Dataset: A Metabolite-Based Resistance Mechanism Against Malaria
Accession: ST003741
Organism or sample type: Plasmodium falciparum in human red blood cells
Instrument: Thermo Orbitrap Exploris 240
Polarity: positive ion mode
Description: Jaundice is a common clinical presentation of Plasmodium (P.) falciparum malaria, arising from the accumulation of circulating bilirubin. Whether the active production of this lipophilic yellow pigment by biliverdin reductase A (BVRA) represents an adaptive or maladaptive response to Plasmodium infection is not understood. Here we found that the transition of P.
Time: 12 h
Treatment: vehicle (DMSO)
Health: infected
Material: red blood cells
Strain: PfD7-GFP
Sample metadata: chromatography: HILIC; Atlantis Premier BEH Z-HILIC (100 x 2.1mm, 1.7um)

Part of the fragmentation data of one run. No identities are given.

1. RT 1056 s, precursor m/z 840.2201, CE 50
|Peak m/z|Relative intensity|
|---|---|
|88.8280|733|
|110.0717|1000|
|497.2628|871|

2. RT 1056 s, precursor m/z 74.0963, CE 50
|Peak m/z|Relative intensity|
|---|---|
|46.0650|109|
|74.0964|1000|

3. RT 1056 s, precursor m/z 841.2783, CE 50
|Peak m/z|Relative intensity|
|---|---|
|1154.6990|988|
|1355.8164|1000|

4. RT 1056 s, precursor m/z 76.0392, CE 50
|Peak m/z|Relative intensity|
|---|---|
|76.0392|1000|

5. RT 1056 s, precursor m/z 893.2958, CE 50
|Peak m/z|Relative intensity|
|---|---|
|93.8578|470|
|110.0713|1000|
|268.8544|433|
|412.9829|448|
|771.1891|661|

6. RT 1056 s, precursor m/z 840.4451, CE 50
|Peak m/z|Relative intensity|
|---|---|
|110.0715|1000|
|150.7752|288|
|283.4906|280|
|289.9887|332|

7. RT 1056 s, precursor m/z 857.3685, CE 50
|Peak m/z|Relative intensity|
|---|---|
|403.2653|805|
|407.3803|776|
|414.5289|863|
|423.9579|837|
|437.6068|871|
|467.7963|812|
|491.1453|844|
|497.6656|894|
|587.4438|758|
|593.8726|856|
|616.7299|824|
|633.0533|833|
|704.1755|744|
|773.1837|838|
|801.9574|1000|
|820.6861|772|
|850.1093|888|

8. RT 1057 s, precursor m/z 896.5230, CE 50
|Peak m/z|Relative intensity|
|---|---|
|110.0714|1000|
|702.4026|797|

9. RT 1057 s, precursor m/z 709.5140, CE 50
|Peak m/z|Relative intensity|
|---|---|
|114.9416|388|
|189.8828|368|
|327.0779|860|
|384.1440|498|
|440.2110|689|
|460.0368|449|
|496.2689|1000|
|552.3356|789|

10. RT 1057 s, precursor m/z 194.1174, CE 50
|Peak m/z|Relative intensity|
|---|---|
|58.0652|235|
|102.0813|101|
|107.0488|234|
|135.0440|1000|
|194.1175|669|

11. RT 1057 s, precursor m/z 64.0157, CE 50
|Peak m/z|Relative intensity|
|---|---|
|48.4062|1000|

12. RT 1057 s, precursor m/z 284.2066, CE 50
|Peak m/z|Relative intensity|
|---|---|
|65.4865|719|
|74.4931|837|
|82.9089|1000|
|108.2577|868|
|124.3900|806|
|144.3561|858|
|279.1217|768|

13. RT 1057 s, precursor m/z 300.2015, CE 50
|Peak m/z|Relative intensity|
|---|---|
|58.3035|782|
|115.1423|528|
|228.4273|1000|

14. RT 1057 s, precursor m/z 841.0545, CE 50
|Peak m/z|Relative intensity|
|---|---|
|519.0945|826|
|573.7773|1000|

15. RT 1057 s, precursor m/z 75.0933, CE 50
|Peak m/z|Relative intensity|
|---|---|
|40.6772|192|
|46.0650|803|
|47.0684|1000|

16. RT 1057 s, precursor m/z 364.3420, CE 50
|Peak m/z|Relative intensity|
|---|---|
|57.8969|884|
|58.5401|964|
|84.7326|932|
|209.7321|935|
|228.4329|1000|

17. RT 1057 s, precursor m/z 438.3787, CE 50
|Peak m/z|Relative intensity|
|---|---|
|89.0598|901|
|120.9481|634|
|182.8741|926|
|250.8844|1000|
|312.9151|734|

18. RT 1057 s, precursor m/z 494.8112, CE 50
|Peak m/z|Relative intensity|
|---|---|
|57.0576|1000|
|57.8778|804|
|64.4675|896|
|88.3202|893|
|131.5871|798|
|164.4258|803|
|333.3468|826|
|362.7430|962|

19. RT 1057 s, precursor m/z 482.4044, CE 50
|Peak m/z|Relative intensity|
|---|---|
|53.5922|860|
|55.4964|764|
|55.6156|802|
|56.1401|738|
|59.7098|782|
|78.9459|794|
|82.8561|943|
|102.4324|763|
|139.2305|862|
|219.4512|895|
|220.6698|847|
|245.6659|1000|
|256.5513|782|

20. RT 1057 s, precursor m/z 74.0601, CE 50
|Peak m/z|Relative intensity|
|---|---|
|46.0651|1000|

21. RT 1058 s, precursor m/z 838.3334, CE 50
|Peak m/z|Relative intensity|
|---|---|
|188.0191|771|
|428.3670|836|
|546.4199|930|
|721.0742|1000|

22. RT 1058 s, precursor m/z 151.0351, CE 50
|Peak m/z|Relative intensity|
|---|---|
|45.0335|1000|
|82.0139|625|
|86.9932|396|
|100.0243|435|
|128.0195|578|

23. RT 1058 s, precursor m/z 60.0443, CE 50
|Peak m/z|Relative intensity|
|---|---|
|42.0337|16|
|43.0178|380|
|60.0443|1000|

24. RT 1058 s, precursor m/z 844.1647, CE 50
|Peak m/z|Relative intensity|
|---|---|
|107.4072|964|
|156.4121|975|
|319.3460|1000|

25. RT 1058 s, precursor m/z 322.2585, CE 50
|Peak m/z|Relative intensity|
|---|---|
|94.6583|986|
|111.7923|988|
|159.5775|1000|
|162.5813|916|
|168.7953|889|
|245.3322|965|
|245.3655|921|

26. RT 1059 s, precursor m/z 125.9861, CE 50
|Peak m/z|Relative intensity|
|---|---|
|40.9565|1000|
|57.9488|875|
|61.0019|943|

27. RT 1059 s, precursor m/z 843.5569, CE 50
|Peak m/z|Relative intensity|
|---|---|
|94.0022|909|
|101.0167|834|
|119.0623|905|
|122.0308|831|
|137.8720|969|
|140.8591|980|
|153.1268|906|
|161.1635|839|
|185.1674|846|
|187.2158|830|
|335.0938|901|
|337.7904|858|
|342.7399|839|
|352.8331|832|
|398.6951|842|
|442.3875|843|
|457.2098|882|
|463.1076|866|
|464.6506|860|
|468.9318|829|
|496.4623|843|
|523.3716|851|
|609.4589|835|
|615.4302|846|
|684.5910|908|
|774.9468|901|
|795.7479|903|
|838.0140|1000|

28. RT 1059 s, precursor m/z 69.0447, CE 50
|Peak m/z|Relative intensity|
|---|---|
|41.0390|106|
|41.1984|100|
|41.5087|115|
|41.9860|105|
|43.2517|117|
|43.4450|108|
|45.5111|100|
|45.9751|107|
|47.0317|113|
|48.5833|106|
|53.8908|128|
|56.2149|103|
|56.4492|103|
|56.6655|104|
|57.4072|101|
|59.0795|107|
|59.1859|103|
|59.2867|103|
|63.2946|102|
|65.0038|98|
|65.5107|109|
|66.0207|78|
|66.2549|99|
|69.0445|1000|

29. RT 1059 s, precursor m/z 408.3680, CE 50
|Peak m/z|Relative intensity|
|---|---|
|63.8917|734|
|71.3658|1000|
|75.5073|927|
|80.2329|743|
|146.7546|804|
|207.3197|934|

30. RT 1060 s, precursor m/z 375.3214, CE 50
|Peak m/z|Relative intensity|
|---|---|
|72.0407|868|
|148.8866|1000|
|216.4016|951|

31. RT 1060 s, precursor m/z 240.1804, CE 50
|Peak m/z|Relative intensity|
|---|---|
|53.5565|806|
|79.8299|846|
|88.4880|1000|
|103.0444|965|
|182.6323|887|

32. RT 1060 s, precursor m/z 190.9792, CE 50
|Peak m/z|Relative intensity|
|---|---|
|50.5478|565|
|80.1355|519|
|105.9630|1000|

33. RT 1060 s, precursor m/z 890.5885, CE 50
|Peak m/z|Relative intensity|
|---|---|
|110.0716|1000|
|198.2477|340|
|462.9561|354|
|484.9700|406|
|693.9946|317|
|724.7645|330|

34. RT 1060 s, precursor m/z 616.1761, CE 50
|Peak m/z|Relative intensity|
|---|---|
|91.0681|217|
|98.1175|218|
|452.2547|202|
|497.1418|455|
|498.1482|939|
|557.1628|818|
|616.1755|1000|

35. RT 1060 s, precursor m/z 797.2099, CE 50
|Peak m/z|Relative intensity|
|---|---|
|86.0964|791|
|110.0714|1000|
|212.2651|720|
|225.7753|576|
|281.8889|591|

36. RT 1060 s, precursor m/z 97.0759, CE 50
|Peak m/z|Relative intensity|
|---|---|
|77.3013|154|
|97.0759|1000|

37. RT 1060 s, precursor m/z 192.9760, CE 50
|Peak m/z|Relative intensity|
|---|---|
|81.0814|851|
|107.9595|1000|
|113.9848|931|
|184.1388|980|

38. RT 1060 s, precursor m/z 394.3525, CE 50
|Peak m/z|Relative intensity|
|---|---|
|52.9510|1000|
|124.9144|863|
|149.1173|896|
|161.1324|905|
|277.0139|890|

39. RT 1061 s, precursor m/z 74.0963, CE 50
|Peak m/z|Relative intensity|
|---|---|
|46.0651|102|
|74.0964|1000|

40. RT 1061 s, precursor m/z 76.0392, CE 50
|Peak m/z|Relative intensity|
|---|---|
|42.2935|601|
|76.0394|1000|

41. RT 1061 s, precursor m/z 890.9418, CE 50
|Peak m/z|Relative intensity|
|---|---|
|110.0712|1000|
|156.7015|398|
|317.8649|408|
|654.5217|419|

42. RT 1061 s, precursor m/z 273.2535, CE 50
|Peak m/z|Relative intensity|
|---|---|
|52.0442|447|
|62.0165|511|
|67.9929|460|
|180.0802|1000|
|182.1943|524|

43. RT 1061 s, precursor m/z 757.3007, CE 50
|Peak m/z|Relative intensity|
|---|---|
|156.1139|974|
|174.8028|820|
|281.8936|941|
|359.2579|858|
|444.5344|1000|
|494.9035|975|
|509.8404|875|

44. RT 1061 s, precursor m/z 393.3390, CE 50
|Peak m/z|Relative intensity|
|---|---|
|115.0679|201|
|136.1360|198|
|314.0698|198|
|322.2535|1000|

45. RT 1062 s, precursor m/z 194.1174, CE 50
|Peak m/z|Relative intensity|
|---|---|
|58.0652|402|
|107.0492|417|
|135.0442|1000|
|146.8318|132|
|194.1177|872|

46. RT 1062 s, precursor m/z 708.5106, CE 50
|Peak m/z|Relative intensity|
|---|---|
|85.8827|105|
|148.1171|112|
|327.0771|736|
|363.9575|123|
|383.1401|534|
|439.2045|473|
|495.2662|1000|
|551.3259|818|
|607.3979|334|

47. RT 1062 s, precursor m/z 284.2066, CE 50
|Peak m/z|Relative intensity|
|---|---|
|50.3820|816|
|50.7040|883|
|54.1915|819|
|56.0550|937|
|78.1564|787|
|106.0261|912|
|130.6907|851|
|245.6562|949|
|272.6194|1000|

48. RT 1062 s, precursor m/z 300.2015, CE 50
|Peak m/z|Relative intensity|
|---|---|
|125.7032|1000|
|136.6014|865|
|174.8010|926|
|175.4930|880|
|204.3576|852|
|286.9196|978|

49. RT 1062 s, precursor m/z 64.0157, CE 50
|Peak m/z|Relative intensity|
|---|---|
|41.5004|918|
|43.3133|1000|
|49.4543|883|

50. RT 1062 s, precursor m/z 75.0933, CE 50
|Peak m/z|Relative intensity|
|---|---|
|43.9848|198|
|46.0650|780|
|47.0685|1000|
|66.4510|202|

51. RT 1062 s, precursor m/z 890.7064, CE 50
|Peak m/z|Relative intensity|
|---|---|
|110.0716|1000|
|166.8224|689|
|269.7401|655|
|640.3858|756|
